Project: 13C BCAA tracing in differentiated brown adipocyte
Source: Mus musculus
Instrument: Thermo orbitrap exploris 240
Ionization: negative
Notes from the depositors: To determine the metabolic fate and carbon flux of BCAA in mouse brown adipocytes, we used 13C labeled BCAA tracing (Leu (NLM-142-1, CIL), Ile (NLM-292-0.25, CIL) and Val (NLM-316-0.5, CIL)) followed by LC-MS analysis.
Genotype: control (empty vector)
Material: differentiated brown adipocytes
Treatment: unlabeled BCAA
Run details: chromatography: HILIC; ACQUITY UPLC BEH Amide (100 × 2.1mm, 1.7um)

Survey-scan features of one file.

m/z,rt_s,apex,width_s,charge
119.0170,187,2.2e5,20,-
392.0895,187,2.1e5,10,1
403.0999,187,1.9e5,10,-
485.1601,187,1.6e5,10,1
235.9738,187,1.4e5,20,-
163.0401,187,1.2e5,7,-
149.0456,188,7.5e5,11,1
185.0223,188,3.7e5,14,-
71.0139,188,3.3e5,15,-
243.0962,188,2.6e5,16,1
156.9909,188,1.9e5,16,-
143.9915,188,1.3e5,13,-
391.2851,188,1.1e5,6,-
169.0506,188,9.1e4,7,-
248.0802,188,8.6e4,10,-
217.0031,189,9.3e5,16,1
209.0667,189,5.2e5,9,1
106.0411,189,3.4e5,22,-
113.0245,189,2.5e5,16,-
158.0611,189,1.9e5,26,-
166.0146,189,1.6e5,70,-
187.0193,189,1.4e5,14,-
172.9579,190,5.7e5,14,-
131.0350,190,3.3e5,11,-
99.0451,190,2.3e5,11,-
101.0244,190,1.7e5,22,-
341.1450,190,1.5e5,9,-
156.0014,190,1.5e5,18,-
156.9986,190,9.0e4,23,-
129.0558,191,7.1e5,13,1
179.0382,191,3.6e5,21,-
300.0397,191,2.4e5,16,-
196.9943,191,1.2e5,13,-
255.1138,191,9.2e4,7,-
356.1032,191,8.7e4,19,-
232.9791,191,8.3e4,11,-
265.0751,191,7.8e4,20,-
167.8367,191,4.5e5,4,-
141.0191,191,2.3e5,5,-
209.9690,191,2.1e5,8,-
181.0718,191,1.6e5,7,-
344.1194,191,1.5e5,11,-
201.0257,191,1.4e5,16,-
109.0408,191,1.4e5,19,-
225.9268,191,1.3e5,29,-
235.1817,191,8.8e4,22,-
121.0507,192,1.7e5,7,-
159.1027,192,1.2e5,8,-
204.9245,192,1.1e5,20,-
116.9725,193,3.3e5,7,-
97.0659,193,2.0e5,7,-
119.9470,194,1.1e6,7,-
121.9441,194,3.1e5,7,-
223.0824,194,2.8e5,6,-
124.9841,194,1.9e5,15,-
365.0705,194,1.6e5,13,-
182.9501,194,1.4e5,5,-
177.9056,194,1.2e5,5,-
118.9696,194,1.1e5,7,-
135.9209,194,1.1e5,5,-
179.9027,194,9.6e4,5,-
209.9491,195,8.8e5,6,1
176.0387,195,7.9e5,7,-
317.1011,195,4.0e5,7,1
247.0218,195,3.5e5,6,-
152.8837,195,2.6e5,5,-
173.0041,195,2.0e5,4,-
509.2887,195,2.0e5,4,1
200.0980,195,1.8e5,3,-
97.9650,195,1.8e5,16,-
171.8887,195,1.7e5,6,-
202.0941,195,1.5e5,3,-
223.0290,195,1.3e5,4,-
195.9454,195,1.2e5,6,-
237.1012,195,1.2e5,6,-
192.9586,195,1.1e5,7,-
350.0812,195,1.0e5,15,-
190.0258,195,1.0e5,16,-
173.8857,195,1.0e5,6,-
210.8423,195,9.6e4,6,-
304.1127,196,4.8e5,5,1
225.0981,196,4.5e5,16,-
130.9573,196,3.9e5,9,-
128.9992,196,3.5e5,6,-
226.0125,196,3.2e5,12,-
150.8867,196,2.7e5,5,-
260.0348,196,2.5e5,8,-
130.9963,196,2.4e5,7,-
228.0282,196,1.3e5,17,-
225.0260,196,1.1e5,5,-
154.8808,196,9.1e4,5,-
329.1528,196,9.0e4,7,-
334.0563,196,9.0e4,19,-
256.9942,196,8.8e4,3,-
301.0697,196,8.2e4,5,-
228.0096,196,8.2e4,16,-
208.8454,196,8.1e4,5,-
311.1018,196,7.6e4,8,-
367.1079,196,7.6e4,3,-
341.0728,196,4.6e5,4,1
108.9020,196,4.5e5,9,-
96.9221,196,3.8e5,7,-
332.0593,196,2.8e5,15,-
96.9698,196,2.6e5,12,-
163.8403,196,2.6e5,12,-
173.8291,196,1.8e5,14,-
161.0357,196,1.6e5,18,-
321.0917,196,1.4e5,4,-
197.0386,196,9.6e4,5,-
184.9273,196,8.2e4,6,-
112.9551,196,7.9e4,18,-
175.0013,196,7.8e4,14,-
171.8319,197,5.4e5,13,-
498.2897,197,3.8e5,5,1
146.8668,197,2.9e5,10,-
144.8697,197,2.8e5,10,-
165.8374,197,2.5e5,11,-
182.9301,197,2.2e5,6,-
132.9544,197,1.5e5,9,-
229.0121,197,1.4e5,13,-
367.0451,197,1.3e5,7,-
98.9668,197,9.8e4,13,-
369.0606,197,9.8e4,7,-
158.8709,197,8.3e4,12,-
72.9431,198,7.4e5,6,-
127.0168,198,6.0e5,7,-
279.0297,198,5.2e5,7,1
116.0040,198,4.2e5,11,-
118.0010,198,3.4e5,11,-
110.8991,198,2.7e5,10,-
481.2573,198,1.9e5,3,-
155.9112,198,9.4e4,7,-
157.9082,198,8.7e4,8,-
551.1821,198,7.9e4,8,-
142.9729,199,8.9e5,3,-
323.1073,199,7.6e5,4,1
111.0200,199,6.0e5,8,-
359.0834,199,3.1e5,4,-
129.0139,199,2.0e5,18,-
171.0042,199,1.7e5,9,-
202.0886,199,1.6e5,7,-
303.0829,199,1.5e5,11,-
287.0905,199,1.0e5,9,-
148.8639,199,1.0e5,11,-
200.9318,199,7.6e4,9,-
202.0727,200,4.5e5,8,-
280.0368,200,4.0e5,7,-
203.0858,200,1.9e5,12,-
222.0105,200,1.7e5,9,-
169.0072,200,1.6e5,13,-
282.0336,200,1.1e5,7,-
136.8632,200,1.0e5,13,-
202.0723,201,4.7e5,7,-
202.0837,201,4.4e5,8,-
208.9346,201,2.9e5,21,-
224.0076,201,2.2e5,9,-
226.0047,201,1.1e5,10,-
170.9969,201,1.1e5,3,-
202.0943,201,7.6e4,8,-
279.0310,201,6.1e5,5,-
202.0851,201,4.2e5,12,-
341.0728,201,3.6e5,4,-
509.2886,201,2.9e5,3,-
203.0743,201,2.6e5,9,-
211.1088,201,2.3e5,5,-
202.0868,201,1.9e5,9,-
210.9317,201,1.2e5,18,-
127.9435,201,1.1e5,25,-
785.6692,201,1.0e5,20,-
202.0665,201,9.9e4,5,-
834.6785,201,9.1e4,12,-
261.1071,201,8.7e4,3,-
343.4982,201,7.5e4,7,-
356.9824,202,2.0e5,18,-
409.9859,202,1.4e5,17,-
640.9984,202,9.1e4,7,-
461.9910,202,7.9e4,14,-
100.0040,203,9.7e5,6,1
215.0329,203,6.6e5,9,1
248.9794,203,2.2e5,20,-
246.9824,203,1.4e5,18,-
839.3382,203,1.3e5,23,-
515.9929,203,1.2e5,17,1
199.9703,203,1.2e5,25,-
785.0029,203,1.1e5,25,-
846.0190,203,8.1e4,9,-
193.9791,204,9.4e5,24,-
197.9733,204,6.0e5,22,-
330.4816,204,2.2e5,22,-
74.9402,204,2.2e5,27,-
303.9799,204,1.5e5,20,-
354.9855,204,1.5e5,18,-
355.9839,204,1.5e5,15,-
327.4861,204,1.3e5,22,-
331.4801,204,1.3e5,17,-
357.9810,204,1.0e5,20,-
166.0179,204,8.7e4,17,-
383.4841,204,7.9e4,19,-
358.1270,204,7.7e4,12,-
87.9726,205,9.0e5,23,-
